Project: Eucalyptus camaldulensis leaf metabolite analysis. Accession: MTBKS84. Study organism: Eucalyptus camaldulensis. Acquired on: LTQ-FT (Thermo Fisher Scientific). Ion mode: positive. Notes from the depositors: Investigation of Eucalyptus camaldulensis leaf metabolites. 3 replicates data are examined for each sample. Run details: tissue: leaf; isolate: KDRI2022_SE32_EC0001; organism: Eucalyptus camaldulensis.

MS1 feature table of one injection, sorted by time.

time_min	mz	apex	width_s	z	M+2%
24.20	377.085	3.5e5	17	1	-
24.20	355.094	3.1e5	16	1	-
24.20	726.226	2.3e5	14	1	8
24.20	731.144	1.6e5	16	1	6
24.20	1085.279	1.3e5	15	1	-
24.20	731.167	1.0e5	14	1	-
24.37	392.156	9.3e4	6	1	-
24.39	378.036	1.6e5	19	-	-
24.39	364.197	1.5e5	7	1	-
24.39	376.038	1.4e5	23	-	-
24.43	771.234	1.7e5	8	1	-
24.43	397.111	1.3e5	11	1	-
24.43	375.129	1.1e5	10	1	-
24.43	766.278	8.6e4	7	1	-
24.46	369.152	1.5e5	10	1	-
24.49	364.197	1.3e5	9	1	-
24.51	425.142	8.1e4	7	-	-
24.56	420.187	2.3e5	11	1	-
24.59	425.143	1.7e5	8	1	-
24.61	378.037	1.3e5	9	-	-
24.83	235.181	1.0e5	12	-	-
24.94	235.181	1.3e5	41	1	-
25.09	376.038	1.8e5	64	1	90
25.14	511.143	9.8e4	20	-	-
25.21	411.163	4.5e5	10	1	2
25.21	799.339	1.3e5	11	1	11
25.21	794.383	1.2e5	11	1	-
25.21	411.151	9.0e4	11	1	-
25.21	406.196	8.9e4	9	1	-
25.24	406.208	3.9e5	12	1	-
25.24	699.219	8.2e4	11	1	-
25.26	273.097	1.9e5	12	1	-
25.26	506.188	8.2e4	20	1	-
25.39	378.036	1.8e5	23	1	40
25.39	273.097	1.7e5	9	1	-
25.49	235.181	1.2e5	32	-	-
25.54	369.152	2.3e5	10	1	-
25.54	364.197	1.6e5	10	1	-
25.54	347.170	1.4e5	8	1	-
25.54	235.181	1.0e5	7	1	-
25.54	715.316	8.7e4	8	-	-
25.57	833.381	1.2e5	9	1	-
25.64	465.233	1.0e6	12	1	2
25.64	482.260	8.1e5	12	1	1
25.64	487.216	7.9e5	12	1	2
25.64	951.443	3.3e5	8	1	12
25.64	946.488	1.7e5	8	1	14
25.64	465.218	1.5e5	12	1	-
25.64	487.199	1.1e5	12	1	-
25.64	484.207	9.7e4	12	2	-
25.67	841.313	2.8e5	10	1	12
25.67	836.358	1.6e5	8	1	-
25.67	372.129	1.3e5	10	1	-
25.67	355.104	1.0e5	10	-	-
25.78	376.038	1.7e5	14	-	-
25.83	235.181	1.2e5	10	1	-
25.88	404.228	2.1e5	7	1	-
25.97	409.184	4.2e5	15	1	-
25.97	404.228	1.9e5	9	1	-
25.99	387.202	1.1e6	13	1	1
25.99	471.148	3.9e5	9	1	2
25.99	795.380	3.6e5	11	1	8
25.99	466.193	2.4e5	11	1	-
25.99	773.397	1.8e5	9	1	-
25.99	387.191	1.7e5	13	1	-
25.99	790.424	1.6e5	11	1	6
25.99	535.203	1.5e5	9	1	-
25.99	857.344	1.1e5	9	1	-
25.99	449.166	9.2e4	11	1	-
26.10	400.218	1.0e5	13	-	-
26.13	405.174	9.0e4	11	-	-
26.19	376.038	1.7e5	21	1	-
26.23	482.260	1.0e5	9	1	-
26.36	376.038	1.4e5	8	-	-
26.39	303.142	1.0e5	12	1	-
26.41	1257.406	1.4e5	12	1	28
26.45	370.171	1.8e5	13	1	-
26.45	353.145	1.1e5	11	1	-
26.48	347.170	1.0e5	15	1	-
26.51	465.234	8.5e5	12	1	2
26.51	487.216	3.3e5	14	1	-
26.51	482.261	2.0e5	14	1	-
26.51	951.444	1.9e5	10	1	-
26.51	946.488	1.3e5	8	1	-
26.51	465.218	1.3e5	12	1	-
26.51	465.241	1.2e5	8	1	16
26.51	833.381	1.1e5	12	-	-
26.51	839.355	1.0e5	10	1	-
26.51	834.399	8.0e4	10	1	-
26.61	376.038	1.8e5	30	1	5
26.65	457.169	9.4e4	10	1	-
26.77	235.181	1.3e5	65	-	-
26.83	482.260	9.0e4	11	1	-
26.85	309.191	8.0e4	17	-	-
26.88	235.181	1.1e5	6	-	-
26.90	331.173	8.9e4	17	-	-
26.97	376.040	1.5e5	6	-	-
27.08	527.175	8.5e4	12	1	-
27.16	235.182	9.3e4	7	-	-
27.27	235.181	8.8e4	6	-	-
27.48	563.211	1.0e5	11	1	-
27.53	376.038	1.4e5	10	1	-
27.53	235.181	1.3e5	21	-	-
27.65	355.103	1.8e5	10	1	-
27.65	374.218	1.3e5	6	1	-
27.65	501.196	9.4e4	17	-	-
27.65	496.240	8.6e4	12	1	-
27.75	684.350	2.6e5	13	2	-
27.75	518.257	1.8e5	15	1	-
27.75	374.218	1.5e5	9	1	-
27.75	850.443	1.5e5	13	2	-
27.75	1016.536	9.6e4	9	2	-
27.75	665.376	7.7e4	15	-	-
27.79	378.036	1.6e5	7	-	-
27.79	839.279	1.5e5	13	1	11
27.79	856.306	1.2e5	13	1	11
27.79	861.262	9.2e4	13	1	-
27.90	523.179	2.3e5	12	1	-
27.90	501.198	2.2e5	7	1	-
27.90	518.224	1.7e5	12	1	-
27.90	378.036	1.5e5	11	-	-
28.00	434.203	1.3e5	15	-	-
28.06	373.113	2.2e5	11	1	-
28.08	390.140	3.1e5	11	1	-
28.08	395.095	3.0e5	12	1	-
28.08	376.039	1.9e5	49	1	107
28.08	604.188	1.3e5	11	1	-
28.08	609.144	1.3e5	11	1	-
28.08	767.203	1.2e5	11	1	-
28.08	587.162	1.1e5	9	1	-
28.08	380.033	8.1e4	156	-	-
28.28	563.211	2.0e5	19	1	4
28.28	558.255	1.3e5	11	1	5
28.33	235.181	1.1e5	6	-	-
28.57	376.038	1.4e5	13	-	-
28.63	610.272	1.1e5	10	1	-
28.63	615.227	9.6e4	10	1	-
28.65	376.038	1.5e5	6	1	-
28.76	355.173	8.9e4	18	1	-
28.85	671.219	3.0e5	12	1	6
28.85	688.246	1.6e5	12	1	-
28.85	693.202	1.1e5	12	1	-
28.88	376.038	1.8e5	13	1	-
28.99	378.036	1.8e5	50	1	-
28.99	450.198	9.0e4	13	1	-
29.01	376.038	1.7e5	19	-	-
29.08	342.213	1.9e5	7	1	-
29.08	350.218	1.1e5	16	1	-
29.11	347.168	4.7e5	14	1	-
29.11	347.159	8.9e4	13	1	-
29.15	342.213	1.1e5	7	1	-
29.18	383.134	2.6e5	11	1	-
29.25	404.155	1.3e5	6	-	-
29.25	369.118	7.9e4	10	-	-
29.30	404.156	1.6e5	9	1	-
29.30	235.181	1.0e5	11	-	-
29.32	409.111	1.2e5	12	1	-
29.32	369.119	7.9e4	11	1	-
29.35	376.038	1.2e5	8	-	-
29.42	376.039	1.5e5	9	1	-
29.47	507.114	4.7e5	9	1	3
29.47	578.246	1.0e5	12	1	-
29.47	583.201	9.6e4	12	1	-
29.47	563.174	8.3e4	10	1	-
29.47	549.219	7.8e4	9	1	-
29.49	559.203	1.1e5	15	1	-
29.54	378.037	1.3e5	6	-	-
29.57	513.159	1.4e5	12	1	-
29.57	457.205	1.4e5	12	1	-
29.57	482.261	9.1e4	12	1	-
29.57	491.177	8.5e4	8	1	-
29.59	508.203	2.0e5	11	1	-
29.73	235.181	1.5e5	22	-	-
29.76	443.192	8.4e4	7	1	-
29.97	527.141	1.1e5	9	1	-
30.01	376.038	1.7e5	15	1	104
30.01	235.181	1.5e5	30	1	-
30.01	539.213	1.1e5	10	1	-
30.04	521.164	1.4e5	13	1	-
30.04	516.208	1.3e5	13	1	-
30.04	499.182	7.8e4	13	1	-
30.25	376.039	1.6e5	22	-	-
30.36	617.115	8.4e4	11	1	-
30.43	503.250	8.2e4	11	1	-
30.48	487.216	1.2e6	13	1	2
30.48	482.260	1.1e6	11	1	2
30.48	465.234	2.8e5	11	1	-
30.48	487.199	2.1e5	13	1	-
30.48	951.444	8.6e4	8	1	-
30.50	482.244	1.7e5	10	1	-
30.50	436.291	9.0e4	11	1	-
30.52	441.246	1.4e5	11	1	-
30.52	501.234	8.1e4	13	1	-
30.67	657.110	1.6e5	11	1	8
30.70	378.037	1.8e5	6	-	-
30.75	376.038	1.5e5	22	1	-
30.87	427.194	2.1e5	10	1	-
30.87	422.239	1.2e5	10	1	-
30.87	405.212	9.0e4	7	1	-
30.95	376.038	1.6e5	13	-	-
